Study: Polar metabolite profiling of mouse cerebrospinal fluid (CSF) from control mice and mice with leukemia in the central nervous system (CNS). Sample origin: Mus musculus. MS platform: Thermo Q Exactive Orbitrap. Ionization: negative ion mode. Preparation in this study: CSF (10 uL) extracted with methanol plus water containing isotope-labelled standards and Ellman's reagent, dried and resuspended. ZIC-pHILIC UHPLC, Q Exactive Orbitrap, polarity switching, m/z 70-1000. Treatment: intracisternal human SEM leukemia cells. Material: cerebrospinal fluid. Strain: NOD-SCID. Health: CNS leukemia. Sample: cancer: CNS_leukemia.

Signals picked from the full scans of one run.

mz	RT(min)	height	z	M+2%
197.996	12.12	1.0e6	-	-
118.942	12.12	9.6e5	-	-
236.938	12.12	8.4e5	-	-
177.031	12.12	5.2e5	-	-
304.982	12.14	3.3e6	-	-
363.038	12.15	2.7e6	1	-
98.956	12.15	2.2e6	-	-
196.923	12.15	2.2e6	-	-
216.909	12.15	1.9e6	-	-
254.982	12.15	1.3e6	-	-
285.988	12.15	9.7e5	-	-
362.042	12.15	7.7e5	-	-
314.864	12.15	7.4e5	1	24
191.010	12.15	6.7e5	-	-
135.025	12.15	6.5e5	-	-
243.051	12.15	5.9e5	-	-
176.917	12.15	5.5e5	-	-
137.036	12.15	5.2e5	-	-
183.030	12.15	4.5e5	-	-
212.989	12.17	1.8e6	-	-
391.033	12.17	1.4e6	1	-
288.987	12.17	1.3e6	-	-
197.977	12.17	1.1e6	-	-
153.990	12.17	7.3e5	-	-
277.040	12.17	6.0e5	-	-
144.996	12.17	5.0e5	-	-
172.025	12.17	4.6e5	-	-
388.033	12.19	8.4e5	1	59
186.004	12.20	1.5e6	-	-
191.011	12.20	9.5e5	-	-
174.041	12.20	9.4e5	-	-
142.015	12.20	9.2e5	-	-
203.020	12.20	7.8e5	-	-
156.001	12.20	5.0e5	-	-
318.047	12.22	1.3e6	-	-
407.028	12.23	4.4e6	1	-
221.030	12.23	3.2e6	-	-
409.044	12.23	2.5e6	-	-
423.023	12.23	2.1e6	1	-
271.009	12.23	1.0e6	1	-
